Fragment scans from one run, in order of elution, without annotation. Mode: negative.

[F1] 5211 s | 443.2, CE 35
- 134.9[91]
- 142.8[83]
- 157.3[166]
- 169.3[94]
- 181.1[128]
- 223.3[114]
- 243.4[83]
- 255.4[87]
- 267.4[58]
- 277.4[86]
- 284.9[105]
- 300.3[229]
- 319.2[203]
- 327.2[138]
- 335.4[92]
- 337.2[291]
- 353.5[476]
- 357.3[139]
- 359.3[342]
- 363.3[160]
- 383.3[150]
- 385.1[232]
- 387.5[999]
- 388.8[254]
- 389.7[369]
- 390.3[249]
- 396.6[215]
- 397.4[151]
- 399.2[740]
- 400.0[203]
- 407.0[210]
- 408.0[171]
- 424.3[254]
- 425.2[844]
- 427.4[195]
- 429.3[66]

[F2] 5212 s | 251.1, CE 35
- 85.0[106]
- 88.7[99]
- 95.1[51]
- 100.9[219]
- 111.0[106]
- 112.8[333]
- 125.0[118]
- 130.9[115]
- 141.0[61]
- 143.0[103]
- 145.0[89]
- 150.1[53]
- 151.2[43]
- 153.1[147]
- 161.1[240]
- 164.1[147]
- 165.3[102]
- 169.2[187]
- 181.4[31]
- 183.2[999]
- 191.1[65]
- 193.0[122]
- 195.2[374]
- 197.3[94]
- 205.2[134]
- 207.3[137]
- 208.0[73]
- 209.3[605]
- 214.7[415]
- 221.0[178]
- 223.2[774]
- 225.1[76]
- 233.1[767]
- 235.3[89]
- 251.3[837]

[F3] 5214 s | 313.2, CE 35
- 159.1[48]
- 181.2[52]
- 183.1[50]
- 185.1[153]
- 197.2[280]
- 199.2[35]
- 207.2[24]
- 209.0[15]
- 211.1[46]
- 213.2[63]
- 219.4[15]
- 239.0[70]
- 241.2[131]
- 249.4[43]
- 251.3[339]
- 253.4[232]
- 255.1[41]
- 259.4[27]
- 267.2[101]
- 269.2[310]
- 270.9[26]
- 277.2[50]
- 283.3[29]
- 285.2[20]
- 293.2[55]
- 295.2[999]
- 296.4[44]
- 297.2[178]
- 298.7[13]
- 313.6[15]

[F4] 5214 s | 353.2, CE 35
- 142.9[23]
- 161.0[13]
- 184.9[15]
- 241.3[35]
- 259.2[204]
- 261.3[22]
- 267.3[24]
- 305.2[11]
- 307.2[36]
- 309.2[51]
- 311.2[11]
- 315.1[12]
- 317.3[19]
- 319.5[20]
- 321.1[23]
- 325.4[13]
- 335.3[999]
- 336.6[45]
- 337.4[102]

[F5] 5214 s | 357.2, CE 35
- 191.0[13]
- 272.8[12]
- 313.2[21]
- 314.9[23]
- 323.3[14]
- 341.3[999]
- 343.4[72]

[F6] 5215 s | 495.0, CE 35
- 315.2[14]
- 387.9[25]
- 405.3[47]
- 406.5[10]
- 410.5[15]
- 431.1[999]
- 433.5[11]
- 435.4[13]
- 444.4[16]
- 449.0[16]
- 451.4[30]
- 456.2[66]
- 457.8[36]
- 458.5[46]
- 459.4[51]
- 476.3[39]
- 477.4[121]
- 479.4[13]

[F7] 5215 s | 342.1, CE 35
- 112.8[51]
- 114.0[31]
- 119.0[18]
- 141.9[21]
- 143.1[29]
- 144.0[59]
- 155.0[38]
- 175.4[19]
- 179.0[171]
- 180.0[74]
- 184.9[44]
- 192.8[15]
- 199.2[54]
- 200.0[69]
- 213.1[30]
- 229.0[71]
- 245.1[15]
- 246.4[21]
- 251.7[15]
- 255.2[18]
- 256.0[20]
- 261.3[33]
- 279.9[34]
- 281.3[33]
- 286.1[16]
- 295.4[78]
- 296.1[17]
- 297.4[99]
- 298.4[53]
- 299.1[19]
- 309.2[29]
- 313.1[120]
- 323.3[999]
- 324.2[322]
- 325.3[230]
- 326.4[106]

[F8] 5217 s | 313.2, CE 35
- 94.9[11]
- 141.2[10]
- 143.0[23]
- 165.1[17]
- 169.1[55]
- 171.2[17]
- 181.0[23]
- 183.1[40]
- 184.0[34]
- 185.1[97]
- 186.1[61]
- 197.2[123]
- 199.2[160]
- 201.1[20]
- 211.0[29]
- 229.3[44]
- 235.2[12]
- 236.9[17]
- 239.3[36]
- 241.3[47]
- 249.4[77]
- 251.3[440]
- 253.4[191]
- 255.3[70]
- 265.4[27]
- 267.3[205]
- 269.3[383]
- 277.3[63]
- 283.1[15]
- 285.1[84]
- 295.2[999]
- 296.0[21]
- 297.1[39]
- 312.8[15]
- 313.5[40]

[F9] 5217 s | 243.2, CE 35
- 86.7[28]
- 93.0[93]
- 94.8[31]
- 128.9[55]
- 147.3[26]
- 149.2[31]
- 158.0[28]
- 161.2[75]
- 165.2[83]
- 167.4[34]
- 169.0[48]
- 173.4[30]
- 177.2[55]
- 181.1[481]
- 183.0[53]
- 186.9[33]
- 197.2[999]
- 199.1[360]
- 200.0[106]
- 200.8[376]
- 203.1[52]
- 207.0[198]
- 209.2[47]
- 213.1[180]
- 225.2[707]
- 226.0[388]
- 227.2[746]
- 228.2[33]

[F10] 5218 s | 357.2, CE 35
- 225.1[10]
- 313.3[20]
- 315.3[12]
- 323.3[18]
- 325.3[11]
- 340.3[34]
- 341.3[999]
- 342.2[15]
- 343.3[28]

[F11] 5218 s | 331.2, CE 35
- 137.2[23]
- 155.1[21]
- 171.0[13]
- 172.9[12]
- 181.2[16]
- 187.1[15]
- 188.9[28]
- 207.0[12]
- 217.1[20]
- 223.1[17]
- 234.7[19]
- 241.4[16]
- 246.2[19]
- 251.2[94]
- 253.4[10]
- 257.1[11]
- 263.0[43]
- 268.2[26]
- 269.4[39]
- 271.6[90]
- 272.7[99]
- 285.1[78]
- 287.2[112]
- 295.3[21]
- 297.2[39]
- 303.5[44]
- 311.1[36]
- 313.2[999]
- 315.8[26]
- 331.0[14]

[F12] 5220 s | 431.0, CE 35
- 124.9[15]
- 168.9[509]
- 177.8[20]
- 218.9[120]
- 228.2[27]
- 230.9[121]
- 232.1[41]
- 241.3[22]
- 250.2[14]
- 272.2[16]
- 277.5[57]
- 278.3[24]
- 281.1[999]
- 319.3[18]
- 321.2[22]
- 328.9[23]
- 329.9[57]
- 339.3[43]
- 340.5[37]
- 341.3[61]
- 344.7[17]
- 346.2[20]
- 347.2[19]
- 351.4[23]
- 356.3[31]
- 357.4[38]
- 363.0[64]
- 371.1[21]
- 374.3[37]
- 375.6[27]
- 386.1[74]
- 387.2[220]
- 391.2[22]
- 412.4[166]
- 413.4[301]
- 430.8[53]

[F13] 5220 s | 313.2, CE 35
- 114.9[10]
- 129.1[11]
- 147.1[23]
- 157.1[15]
- 172.1[21]
- 183.1[59]
- 184.2[49]
- 185.0[109]
- 186.0[10]
- 197.3[194]
- 199.2[115]
- 211.2[26]
- 213.1[47]
- 219.0[19]
- 223.1[29]
- 231.0[15]
- 235.2[37]
- 241.2[58]
- 249.2[55]
- 249.9[45]
- 251.4[270]
- 253.3[224]
- 255.2[30]
- 267.3[120]
- 269.1[277]
- 270.5[37]
- 271.2[68]
- 277.2[86]
- 295.3[999]
- 297.3[46]
- 313.4[19]

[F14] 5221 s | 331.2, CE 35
- 137.2[10]
- 142.7[21]
- 173.0[21]
- 179.0[14]
- 181.2[51]
- 183.3[17]
- 197.2[10]
- 227.3[14]
- 231.1[14]
- 235.1[39]
- 240.8[19]
- 245.1[36]
- 247.0[40]
- 251.3[70]
- 257.0[39]
- 261.4[10]
- 262.1[19]
- 263.2[11]
- 271.2[85]
- 272.9[35]
- 275.2[126]
- 285.1[125]
- 287.2[59]
- 289.1[17]
- 295.5[58]
- 296.2[27]
- 297.4[13]
- 299.7[30]
- 301.1[17]
- 303.2[76]
- 313.2[999]
- 313.9[26]
- 315.4[27]

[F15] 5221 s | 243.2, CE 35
- 92.6[60]
- 119.0[22]
- 138.8[74]
- 149.0[35]
- 151.2[30]
- 153.1[34]
- 155.1[59]
- 158.9[30]
- 161.0[36]
- 163.0[55]
- 177.1[16]
- 181.2[222]
- 183.1[85]
- 185.1[70]
- 197.3[688]
- 198.4[28]
- 199.2[452]
- 199.9[33]
- 201.0[31]
- 203.0[46]
- 205.0[68]
- 207.0[128]
- 211.3[68]
- 213.5[20]
- 225.1[999]
- 225.9[105]
- 227.4[137]
- 229.0[11]

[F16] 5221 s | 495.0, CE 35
- 242.9[25]
- 396.2[29]
- 398.0[13]
- 406.2[19]
- 407.4[11]
- 431.1[999]
- 433.3[15]
- 448.2[13]
- 451.6[31]
- 456.2[39]
- 457.2[17]
- 458.2[76]
- 459.3[29]
- 476.7[59]
- 477.5[58]
- 479.2[15]

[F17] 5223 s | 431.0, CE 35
- 155.3[20]
- 168.9[624]
- 199.0[33]
- 207.8[49]
- 218.9[28]
- 224.2[24]
- 231.1[138]
- 233.7[18]
- 251.3[19]
- 253.4[25]
- 281.1[999]
- 281.9[44]
- 305.1[28]
- 325.4[37]
- 338.7[29]
- 339.4[40]
- 340.4[100]
- 341.6[145]
- 345.1[20]
- 353.3[24]
- 362.3[19]
- 370.3[25]
- 385.2[41]
- 387.2[50]
- 388.2[36]
- 394.1[24]
- 395.1[105]
- 397.5[18]
- 399.2[38]
- 403.4[49]
- 412.1[133]
- 413.3[130]
- 414.1[23]
- 415.5[44]
- 429.1[50]
- 431.2[74]

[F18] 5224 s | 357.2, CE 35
- 157.0[12]
- 171.1[15]
- 173.2[20]
- 185.1[13]
- 187.2[14]
- 199.2[19]
- 201.1[23]
- 215.2[42]
- 229.3[15]
- 257.4[21]
- 263.2[37]
- 269.2[10]
- 271.2[35]
- 273.1[10]
- 283.4[13]
- 285.2[73]
- 295.5[22]
- 297.2[28]
- 299.3[46]
- 311.3[11]
- 313.3[31]
- 315.2[35]
- 321.2[15]
- 323.3[73]
- 337.2[14]
- 339.3[999]
- 339.9[14]
- 341.2[158]

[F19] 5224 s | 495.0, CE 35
- 307.2[12]
- 317.2[18]
- 415.3[14]
- 431.1[999]
- 433.7[11]
- 450.6[12]
- 456.1[42]
- 458.1[77]
- 463.0[17]
- 476.2[40]
- 477.3[51]
- 479.3[11]

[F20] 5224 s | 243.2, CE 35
- 88.8[64]
- 92.9[34]
- 99.0[36]
- 136.9[48]
- 141.0[64]
- 149.1[22]
- 158.1[30]
- 173.3[31]
- 175.0[20]
- 180.3[50]
- 181.2[239]
- 182.2[43]
- 182.8[29]
- 185.0[54]
- 197.3[594]
- 199.1[230]
- 201.2[106]
- 207.0[48]
- 210.9[41]
- 213.0[93]
- 215.9[173]
- 223.3[26]
- 225.1[999]
- 225.9[312]
- 227.2[309]
- 227.9[27]
- 229.0[25]

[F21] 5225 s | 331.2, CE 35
- 129.0[17]
- 161.1[38]
- 169.3[15]
- 187.3[28]
- 197.6[12]
- 203.2[21]
- 216.8[38]
- 218.4[18]
- 235.3[61]
- 241.8[21]
- 251.3[81]
- 253.2[78]
- 255.2[25]
- 257.3[39]
- 261.3[31]
- 268.1[65]
- 269.2[75]
- 271.2[39]
- 274.6[28]
- 281.4[17]
- 285.2[54]
- 285.9[16]
- 287.2[37]
- 289.0[31]
- 291.3[22]
- 295.4[64]
- 303.5[11]
- 311.4[52]
- 312.7[157]
- 313.3[999]
- 315.1[34]

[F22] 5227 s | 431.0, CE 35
- 148.5[27]
- 169.1[610]
- 187.3[46]
- 190.8[25]
- 230.8[109]
- 243.0[43]
- 258.1[18]
- 269.3[28]
- 281.1[999]
- 282.0[57]
- 326.4[65]
- 333.0[26]
- 337.3[32]
- 339.7[49]
- 340.6[72]
- 341.4[100]
- 342.4[116]
- 358.2[18]
- 367.4[104]
- 372.4[22]
- 384.5[85]
- 386.5[71]
- 387.2[53]
- 387.8[27]
- 389.5[121]
- 395.2[72]
- 396.2[34]
- 402.1[18]
- 403.0[52]
- 412.3[96]
- 413.2[238]
- 413.9[72]
- 415.0[20]
- 416.4[47]
- 425.0[35]
- 431.1[33]

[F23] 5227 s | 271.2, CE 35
- 113.0[21]
- 127.2[16]
- 128.7[22]
- 141.1[39]
- 149.2[12]
- 167.0[29]
- 177.1[11]
- 185.2[18]
- 187.0[12]
- 195.3[18]
- 209.2[27]
- 211.0[23]
- 213.2[48]
- 214.1[16]
- 218.9[13]
- 225.3[598]
- 227.1[102]
- 229.0[29]
- 230.8[21]
- 235.1[30]
- 251.6[10]
- 253.2[999]
- 255.2[46]
- 271.2[28]

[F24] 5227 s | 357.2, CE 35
- 173.1[12]
- 185.1[27]
- 187.2[24]
- 201.0[36]
- 215.2[22]
- 229.1[42]
- 243.2[16]
- 255.0[34]
- 257.1[10]
- 259.1[14]
- 263.4[34]
- 267.2[11]
- 271.3[41]
- 273.4[11]
- 282.8[16]
- 283.4[26]
- 285.3[21]
- 286.0[13]
- 287.1[13]
- 293.3[11]
- 295.4[30]
- 297.4[34]
- 299.3[60]
- 311.2[15]
- 313.2[48]
- 315.4[41]
- 321.1[13]
- 323.3[50]
- 339.3[999]
- 340.7[36]
- 341.4[162]

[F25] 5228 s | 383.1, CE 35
- 124.9[16]
- 155.8[54]
- 161.0[44]
- 177.8[25]
- 185.3[76]
- 215.0[26]
- 235.2[37]
- 239.2[29]
- 244.9[83]
- 269.3[13]
- 277.2[238]
- 282.3[23]
- 284.0[16]
- 287.1[104]
- 295.2[42]
- 297.3[40]
- 298.3[27]
- 299.3[34]
- 303.4[76]
- 314.8[16]
- 315.4[77]
- 321.3[454]
- 323.2[592]
- 325.5[41]
- 326.9[28]
- 336.3[12]
- 337.4[86]
- 339.2[80]
- 341.2[999]
- 345.1[20]
- 347.3[184]
- 348.3[16]
- 364.1[77]
- 365.4[955]

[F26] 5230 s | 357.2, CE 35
- 171.0[26]
- 173.0[11]
- 185.1[14]
- 187.1[15]
- 199.1[17]
- 201.1[13]
- 215.2[19]
- 229.1[20]
- 243.1[17]
- 245.2[12]
- 255.1[14]
- 257.3[13]
- 259.2[42]
- 263.3[21]
- 269.4[13]
- 271.2[34]
- 283.3[14]
- 285.2[27]
- 295.4[20]
- 297.1[47]
- 299.3[90]
- 301.5[10]
- 310.3[18]
- 311.2[25]
- 313.1[38]
- 314.2[21]
- 321.4[18]
- 323.3[73]
- 329.0[29]
- 339.3[999]
- 340.0[25]
- 341.2[194]
- 342.3[23]

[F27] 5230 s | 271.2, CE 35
- 113.2[10]
- 139.1[15]
- 140.9[49]
- 155.3[13]
- 169.1[10]
- 183.3[48]
- 197.1[15]
- 199.1[22]
- 211.2[37]
- 223.4[13]
- 225.3[390]
- 227.2[169]
- 229.0[10]
- 243.2[11]
- 251.3[37]
- 253.2[999]
- 255.2[67]
- 271.6[12]

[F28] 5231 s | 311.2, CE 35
- 128.9[20]
- 153.1[10]
- 170.0[35]
- 183.0[999]
- 184.1[132]
- 185.2[11]
- 195.1[14]
- 197.0[88]
- 198.0[64]
- 207.0[14]
- 211.2[22]
- 212.1[21]
- 225.2[56]
- 226.1[10]
- 239.1[25]
- 240.1[11]
- 241.5[12]
- 243.3[92]
- 247.3[115]
- 248.5[83]
- 249.3[334]
- 250.3[21]
- 253.1[34]
- 266.7[48]
- 267.3[99]
- 268.1[17]
- 281.2[27]
- 283.2[28]
- 293.2[502]
- 311.2[102]

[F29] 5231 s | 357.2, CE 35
- 301.3[16]
- 327.6[14]
- 340.4[17]
- 341.4[999]
- 343.1[53]

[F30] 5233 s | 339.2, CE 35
- 129.2[23]
- 142.9[48]
- 155.3[11]
- 169.9[52]
- 182.9[369]
- 184.0[29]
- 197.2[21]
- 198.0[50]
- 209.3[14]
- 225.0[39]
- 225.9[13]
- 239.1[33]
- 249.1[20]
- 253.1[32]
- 263.2[17]
- 267.2[13]
- 271.1[76]
- 275.1[44]
- 289.2[12]
- 293.2[22]
- 295.1[96]
- 296.4[14]
- 303.3[48]
- 305.4[24]
- 309.1[21]
- 321.2[999]
- 321.9[17]
- 323.3[364]
- 339.3[40]

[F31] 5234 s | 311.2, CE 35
- 97.0[12]
- 141.1[36]
- 154.8[29]
- 164.8[11]
- 170.0[50]
- 183.0[999]
- 183.9[218]
- 197.0[106]
- 198.0[72]
- 199.0[50]
- 212.2[29]
- 225.1[44]
- 226.0[30]
- 239.2[53]
- 240.0[29]
- 243.2[115]
- 247.3[74]
- 249.2[343]
- 251.2[35]
- 253.3[11]
- 254.3[16]
- 255.3[22]
- 263.6[10]
- 265.1[42]
- 266.0[36]
- 267.2[289]
- 268.1[12]
- 273.2[15]
- 281.2[12]
- 283.6[34]
- 293.2[511]
- 294.6[34]
- 296.1[27]
- 298.7[13]
- 311.2[144]

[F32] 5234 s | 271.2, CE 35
- 123.0[11]
- 127.0[13]
- 139.2[18]
- 141.2[26]
- 151.0[13]
- 160.9[19]
- 180.9[20]
- 187.0[26]
- 197.1[16]
- 199.1[27]
- 209.3[26]
- 213.1[29]
- 215.0[22]
- 225.3[400]
- 227.1[180]
- 229.0[47]
- 235.1[31]
- 241.2[13]
- 243.2[35]
- 245.8[10]
- 251.4[21]
- 253.3[999]
- 254.5[18]
- 255.3[34]
- 256.1[22]

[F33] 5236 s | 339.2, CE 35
- 177.1[11]
- 183.0[338]
- 184.0[61]
- 185.3[10]
- 197.3[64]
- 198.2[24]
- 212.2[10]
- 223.2[12]
- 225.2[37]
- 239.8[17]
- 245.3[21]
- 271.3[20]
- 275.4[15]
- 276.3[13]
- 277.7[30]
- 279.2[26]
- 281.2[13]
- 293.3[29]
- 294.7[15]
- 295.3[76]
- 303.0[27]
- 309.3[15]
- 311.6[14]
- 321.3[999]
- 322.8[54]
- 323.4[252]
- 339.3[33]

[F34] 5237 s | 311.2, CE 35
- 115.0[26]
- 129.1[11]
- 170.1[31]
- 179.1[10]
- 183.1[999]
- 184.1[158]
- 185.0[11]
- 194.0[12]
- 197.1[125]
- 198.1[39]
- 211.5[36]
- 217.1[20]
- 219.8[10]
- 223.1[13]
- 224.2[11]
- 225.0[48]
- 226.2[18]
- 228.8[13]
- 233.1[11]
- 240.2[42]
- 243.2[43]
- 247.4[134]
- 249.2[271]
- 252.7[15]
- 267.2[140]
- 269.1[17]
- 293.2[380]
- 295.6[31]
- 311.3[124]

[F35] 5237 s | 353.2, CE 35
- 109.1[10]
- 183.0[28]
- 185.4[15]
- 194.0[10]
- 237.2[11]
- 239.1[16]
- 241.2[23]
- 259.2[52]
- 269.2[20]
- 277.4[18]
- 283.5[11]
- 285.1[17]
- 295.4[15]
- 297.3[10]
- 309.3[90]
- 317.1[22]
- 325.2[17]
- 326.0[13]
- 335.3[999]
- 336.4[67]
- 337.3[171]
- 353.2[15]

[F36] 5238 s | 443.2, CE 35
- 169.0[119]
- 200.7[89]
- 203.2[94]
- 241.4[105]
- 247.0[86]
- 277.3[217]
- 292.9[158]
- 309.1[253]
- 315.4[89]
- 326.0[119]
- 335.2[430]
- 337.4[123]
- 339.7[295]
- 341.2[217]
- 351.3[103]
- 353.3[999]
- 355.4[440]
- 356.2[86]
- 359.4[263]
- 363.3[587]
- 368.9[90]
- 371.4[93]
- 384.4[203]
- 387.3[665]
- 388.4[200]
- 389.4[515]
- 396.5[89]
- 397.3[635]
- 398.0[111]
- 398.6[319]
- 399.3[319]
- 400.2[130]
- 407.5[265]
- 414.7[116]
- 424.4[422]
- 425.3[639]

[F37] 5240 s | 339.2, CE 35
- 153.2[11]
- 170.0[60]
- 177.4[10]
- 183.1[617]
- 184.0[63]
- 185.0[12]
- 197.1[43]
- 198.1[24]
- 199.2[11]
- 211.0[25]
- 212.2[13]
- 219.9[18]
- 226.1[20]
- 229.0[13]
- 239.2[18]
- 242.1[29]
- 267.0[22]
- 268.1[18]
- 271.1[62]
- 275.5[28]
- 276.4[24]
- 279.1[26]
- 281.1[22]
- 292.2[38]
- 293.2[56]
- 294.1[18]
- 295.1[128]
- 296.4[19]
- 302.9[47]
- 309.2[25]
- 311.5[38]
- 321.3[999]
- 322.1[60]
- 323.3[379]
- 324.4[11]
- 339.2[38]

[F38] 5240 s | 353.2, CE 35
- 131.2[16]
- 155.0[21]
- 156.9[11]
- 183.1[18]
- 196.9[33]
- 200.9[16]
- 223.3[52]
- 227.2[18]
- 240.3[12]
- 241.4[26]
- 249.5[22]
- 259.2[100]
- 283.1[40]
- 303.1[12]
- 307.2[65]
- 309.1[55]
- 311.2[13]
- 317.3[45]
- 325.5[19]
- 326.5[12]
- 335.3[999]
- 336.3[73]
- 337.4[288]

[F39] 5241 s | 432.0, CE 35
- 149.1[84]
- 152.9[61]
- 168.9[741]
- 176.9[51]
- 182.9[70]
- 197.3[59]
- 219.0[77]
- 230.8[174]
- 270.1[56]
- 272.7[70]
- 281.1[999]
- 282.1[74]
- 285.2[166]
- 295.6[85]
- 297.1[63]
- 316.2[117]
- 325.4[82]
- 335.1[49]
- 337.1[73]
- 339.5[205]
- 341.1[369]
- 342.6[123]
- 347.1[98]
- 359.4[88]
- 372.4[189]
- 373.4[80]
- 387.2[285]
- 388.1[107]
- 389.4[76]
- 395.2[238]
- 396.3[657]
- 399.3[91]
- 403.3[47]
- 412.4[142]
- 413.3[341]
- 414.6[190]

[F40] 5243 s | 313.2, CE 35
- 145.2[12]
- 155.1[12]
- 158.0[12]
- 173.1[11]
- 183.0[73]
- 185.1[143]
- 185.9[20]
- 197.3[86]
- 199.1[161]
- 211.3[51]
- 213.2[50]
- 227.1[15]
- 229.1[50]
- 239.2[27]
- 240.2[11]
- 241.3[17]
- 249.5[16]
- 250.2[20]
- 251.3[263]
- 252.3[20]
- 253.3[273]
- 255.4[25]
- 267.3[129]
- 267.9[18]
- 269.1[243]
- 270.2[24]
- 277.1[13]
- 281.1[10]
- 282.5[12]
- 283.4[43]
- 285.7[13]
- 293.5[13]
- 294.8[38]
- 295.4[999]
- 297.2[92]
- 298.5[33]

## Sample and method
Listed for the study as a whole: food metagenome, blank sample
Mass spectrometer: LTQ-FT (Thermo Fisher Scientific)
This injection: food: Lactic acid bacteria beverages; organism: food metagenome
Study: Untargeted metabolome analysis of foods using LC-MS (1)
